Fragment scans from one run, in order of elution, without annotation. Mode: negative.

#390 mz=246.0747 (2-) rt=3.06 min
395.192, 2.4
246.075, 100.0
96.959, 27.1
80.964, 3.1
79.956, 12.6

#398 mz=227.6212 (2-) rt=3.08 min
358.280, 1.7
356.269, 0.7
314.153, 1.3
227.621, 100.0
155.063, 0.5
98.962, 1.0
98.955, 6.8
96.959, 16.2
84.317, 0.5
79.956, 1.8
77.143, 0.5

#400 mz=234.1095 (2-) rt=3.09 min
409.206, 13.5
371.257, 2.2
234.109, 100.0
154.823, 0.9
132.727, 0.9
98.955, 0.9
96.959, 28.1
95.951, 1.0
79.956, 2.6
59.013, 7.6

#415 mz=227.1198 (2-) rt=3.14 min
357.277, 1.6
355.265, 1.0
313.150, 1.5
227.120, 100.0
121.029, 1.1
98.963, 0.9
98.955, 4.8
96.959, 15.1
95.951, 0.5
93.034, 1.7
86.060, 1.5
79.956, 1.4

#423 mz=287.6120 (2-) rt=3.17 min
478.265, 4.1
287.612, 100.0
124.007, 1.5
106.980, 1.7
96.959, 28.9
80.964, 1.7
79.956, 10.5

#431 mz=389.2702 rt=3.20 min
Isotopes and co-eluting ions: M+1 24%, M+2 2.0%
389.271, 100.0

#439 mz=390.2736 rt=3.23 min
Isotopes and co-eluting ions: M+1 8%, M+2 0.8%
390.274, 100.0
300.327, 0.6

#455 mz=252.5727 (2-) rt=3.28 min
425.189, 7.4
262.112, 24.4
252.573, 100.0
106.980, 3.9
96.959, 3.0
80.964, 5.3
79.956, 69.2

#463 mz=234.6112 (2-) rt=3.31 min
372.264, 5.5
234.612, 100.0
98.955, 1.4
96.959, 31.1
79.956, 2.1

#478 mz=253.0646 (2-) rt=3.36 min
409.169, 1.8
253.065, 100.0
245.085, 0.7
96.959, 22.5
80.964, 5.3
79.956, 17.2

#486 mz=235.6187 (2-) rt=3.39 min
374.279, 0.7
330.147, 1.1
235.619, 100.0
98.955, 2.2
97.958, 0.5
96.959, 16.0
95.951, 1.1
79.956, 1.5

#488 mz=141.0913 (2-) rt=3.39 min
159.055, 3.4
154.841, 4.4
141.091, 100.0
132.816, 2.9
132.754, 2.6
124.651, 2.3
121.781, 2.6
87.784, 2.8
83.930, 2.6
77.763, 3.1
77.322, 2.4
76.713, 3.5
74.715, 2.3
70.693, 3.7
70.394, 2.1
64.413, 2.4
62.003, 2.6
56.881, 2.3

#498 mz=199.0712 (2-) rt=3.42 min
163.076, 3.5
93.034, 100.0
79.956, 11.4

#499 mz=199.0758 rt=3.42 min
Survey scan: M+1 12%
199.076, 100.0
163.076, 2.7
93.034, 83.5
79.956, 8.8

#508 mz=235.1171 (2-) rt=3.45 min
373.275, 0.7
329.144, 1.6
235.118, 100.0
96.959, 17.1
95.951, 1.3
79.956, 1.4

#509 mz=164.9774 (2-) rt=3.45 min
164.978, 48.4
149.009, 4.1
130.990, 4.9
78.958, 100.0
62.963, 4.5

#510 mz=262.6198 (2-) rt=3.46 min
451.217, 21.0
262.621, 100.0
219.139, 10.7
96.959, 40.4
79.956, 2.4
74.024, 41.7

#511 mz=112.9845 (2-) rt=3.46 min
112.985, 6.1
68.995, 100.0

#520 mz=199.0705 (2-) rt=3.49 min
93.034, 100.0
79.956, 9.8

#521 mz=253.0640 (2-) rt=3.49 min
409.172, 2.5
300.377, 1.1
253.065, 100.0
153.091, 1.1
96.959, 23.4
80.964, 5.5
79.956, 16.4

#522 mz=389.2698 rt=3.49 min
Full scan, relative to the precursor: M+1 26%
389.271, 100.0
96.959, 0.5

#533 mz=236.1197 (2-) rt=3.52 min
331.142, 1.0
236.118, 100.0
98.963, 1.6
98.955, 7.8
97.947, 0.5
96.959, 7.4
95.951, 0.5
81.952, 0.8
79.956, 0.9

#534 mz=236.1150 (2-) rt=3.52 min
331.142, 1.2
236.118, 100.0
98.963, 1.7
98.955, 9.1
97.947, 0.5
96.959, 7.7
95.951, 0.5
81.952, 0.8
79.956, 0.7

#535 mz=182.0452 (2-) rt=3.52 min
182.045, 63.3
138.055, 100.0
120.044, 3.2
108.045, 34.5
92.050, 3.1

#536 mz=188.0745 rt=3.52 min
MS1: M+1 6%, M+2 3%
188.075, 51.5
114.055, 100.0
73.011, 8.3

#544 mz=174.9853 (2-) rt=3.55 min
112.985, 100.0
101.043, 5.7
100.039, 5.5
68.995, 64.3

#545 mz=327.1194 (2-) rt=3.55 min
327.121, 81.1
267.099, 9.5
237.088, 4.0
225.052, 45.9
207.041, 3.0
195.041, 4.9
165.030, 87.2
152.035, 3.7
151.014, 3.5
137.035, 7.4
135.019, 100.0
122.024, 16.5
107.024, 21.1
101.060, 17.8
96.959, 4.2

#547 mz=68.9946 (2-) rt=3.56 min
68.995, 100.0

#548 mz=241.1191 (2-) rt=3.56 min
241.121, 21.6
145.061, 100.0
127.050, 12.5

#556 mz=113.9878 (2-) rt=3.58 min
113.988, 12.0
69.998, 100.0
68.995, 98.4

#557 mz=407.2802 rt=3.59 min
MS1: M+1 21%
407.280, 100.0
69.033, 0.6

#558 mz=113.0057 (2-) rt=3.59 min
68.995, 100.0

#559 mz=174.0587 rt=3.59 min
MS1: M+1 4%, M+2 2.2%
174.059, 72.2
100.039, 100.0
58.995, 9.5

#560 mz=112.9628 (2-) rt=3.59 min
68.995, 100.0

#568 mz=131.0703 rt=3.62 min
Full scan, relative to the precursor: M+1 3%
131.071, 100.0
85.065, 82.2
69.034, 8.0
68.995, 3.2

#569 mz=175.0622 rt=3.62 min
175.062, 12.6
112.985, 100.0
101.043, 9.9
100.040, 8.6
68.995, 65.6

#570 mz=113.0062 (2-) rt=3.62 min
68.995, 100.0

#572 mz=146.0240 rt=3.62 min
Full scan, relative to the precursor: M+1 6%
146.024, 100.0

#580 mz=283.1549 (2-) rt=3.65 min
391.287, 11.2
300.329, 0.8
283.156, 100.0
274.150, 2.4
253.145, 1.1
163.061, 2.1
116.010, 1.0
113.024, 2.4
99.008, 1.1
95.013, 0.6
87.008, 1.0
85.028, 4.4
75.008, 8.8
71.013, 1.5
59.013, 1.1

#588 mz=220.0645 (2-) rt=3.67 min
220.065, 24.3
188.034, 3.2
186.076, 3.3
146.045, 3.6
142.087, 100.0
105.000, 4.9

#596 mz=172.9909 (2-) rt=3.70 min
172.991, 99.1
93.034, 100.0
79.956, 13.1

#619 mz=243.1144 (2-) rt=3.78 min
345.139, 1.0
243.115, 100.0
201.067, 12.1
158.048, 0.9
145.061, 1.2
96.959, 18.5
79.956, 1.1

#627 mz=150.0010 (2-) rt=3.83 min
150.001, 100.0
122.006, 0.9
108.045, 1.1
107.037, 12.3

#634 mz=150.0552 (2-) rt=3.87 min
150.055, 100.0
122.006, 1.7
108.044, 4.2
107.037, 51.5

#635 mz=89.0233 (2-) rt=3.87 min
107.883, 1.9
89.023, 100.0
87.008, 1.7
83.761, 1.6
77.318, 1.8
76.489, 1.8
73.499, 1.5
73.338, 1.3
71.013, 2.0
70.272, 1.3
67.019, 1.3
58.937, 2.1
58.340, 1.3
57.816, 1.4
55.385, 1.2

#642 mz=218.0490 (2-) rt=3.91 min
218.049, 21.0
140.071, 100.0

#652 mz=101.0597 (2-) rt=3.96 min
112.405, 3.2
101.060, 100.0
92.248, 2.5
91.037, 2.2
87.825, 2.6
87.793, 3.0
83.877, 3.0
83.872, 3.0
80.268, 3.0
80.167, 3.5
76.955, 3.1
76.740, 4.0
76.719, 3.0
73.493, 2.6
67.484, 2.4
60.992, 11.9
58.749, 2.6
56.995, 28.5

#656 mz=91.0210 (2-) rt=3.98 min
93.000, 67.1
91.021, 17.5
75.961, 4.8
74.990, 100.0
59.966, 10.4

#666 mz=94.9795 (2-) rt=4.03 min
94.980, 42.4
76.969, 100.0

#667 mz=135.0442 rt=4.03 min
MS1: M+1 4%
135.044, 100.0
107.874, 24.7
91.054, 62.6
83.096, 19.2
82.923, 20.4
82.918, 19.9
58.934, 16.2

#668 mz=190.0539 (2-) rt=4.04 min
190.054, 72.5
154.671, 11.4
148.043, 100.0
142.050, 59.5
132.607, 5.6
112.076, 4.2
112.040, 9.5
110.032, 8.5
98.060, 16.9
92.032, 3.3
84.044, 5.5
80.264, 3.2
76.811, 3.0

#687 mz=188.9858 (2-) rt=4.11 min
188.986, 81.1
115.039, 9.7
109.029, 100.0
99.080, 9.0
79.956, 9.1

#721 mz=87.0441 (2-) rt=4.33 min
101.397, 14.8
91.788, 13.1
87.044, 100.0
83.173, 16.3
80.044, 17.2
76.763, 16.9
76.702, 16.2
76.675, 19.6
76.435, 14.3
73.436, 11.7
69.606, 12.1
61.018, 12.0
60.808, 11.1
58.939, 19.9
58.344, 11.5
57.033, 19.7
54.131, 12.1
53.713, 11.6

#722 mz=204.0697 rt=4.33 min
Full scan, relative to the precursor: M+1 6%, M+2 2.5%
204.069, 100.0
183.137, 7.6
183.121, 7.6
154.999, 12.0
132.888, 10.3
130.050, 93.3
118.032, 30.8
107.879, 7.5
87.890, 7.4
86.023, 8.3
83.886, 7.8

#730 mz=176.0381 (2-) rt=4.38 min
183.311, 3.5
176.038, 29.8
155.155, 3.3
133.017, 4.8
98.060, 100.0
88.114, 3.0
84.029, 3.0
77.014, 3.4
71.049, 3.1

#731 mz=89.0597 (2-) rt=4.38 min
107.883, 6.6
96.227, 6.6
87.044, 95.3
83.160, 5.1
79.602, 4.8
78.816, 5.4
77.829, 5.2
75.888, 4.4
73.028, 100.0
71.013, 10.6
70.698, 5.2
66.707, 4.4
58.994, 4.7
58.939, 5.6
54.128, 6.6

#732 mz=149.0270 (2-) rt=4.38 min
159.069, 8.2
155.030, 10.6
155.017, 11.0
149.027, 100.0
132.911, 10.3
107.875, 8.3
101.024, 7.8
86.360, 10.7
84.158, 10.1
84.153, 8.3
80.455, 9.0
73.776, 7.5
73.767, 7.4
70.693, 8.5
58.933, 8.9
57.721, 6.6
55.588, 6.4

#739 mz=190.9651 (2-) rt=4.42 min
190.965, 49.3
162.970, 8.7
111.008, 100.0
99.008, 4.3
83.013, 38.1
79.956, 8.1
55.018, 10.6

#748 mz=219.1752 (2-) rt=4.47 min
219.176, 100.0
203.144, 1.0
141.075, 6.1
140.071, 0.9
133.254, 0.8
124.431, 0.7
107.867, 0.6
95.929, 0.6
87.218, 0.7
86.356, 0.7
83.957, 0.6
83.409, 0.7
83.404, 0.6
83.276, 0.6
79.614, 0.6
76.215, 0.7
64.409, 0.7
58.931, 0.7

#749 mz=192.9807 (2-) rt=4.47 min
192.981, 100.0
164.986, 6.2
129.018, 1.4
113.024, 20.7
111.008, 9.4
83.013, 1.7
80.964, 21.8
79.956, 46.3
57.033, 15.4

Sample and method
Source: Homo sapiens
Acquired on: Thermo Q Exactive HF hybrid Orbitrap
Study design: Global polar stool metabolomics in children at high risk of peanut allergy, comparing those who developed peanut allergy with those who stayed tolerant. Stool was sampled in infancy and again in mid-childhood from the same children.
This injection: time: infancy; clinical group: not peanut allergic (tolerant); material: feces; chromatography: HILIC; SeQuant ZIC-pHILIC (150 x 2.1 mm,5um); allergic infant: Tolerant infant
Dataset: Stool global metabolite levels in peanut allergy (Part 2)
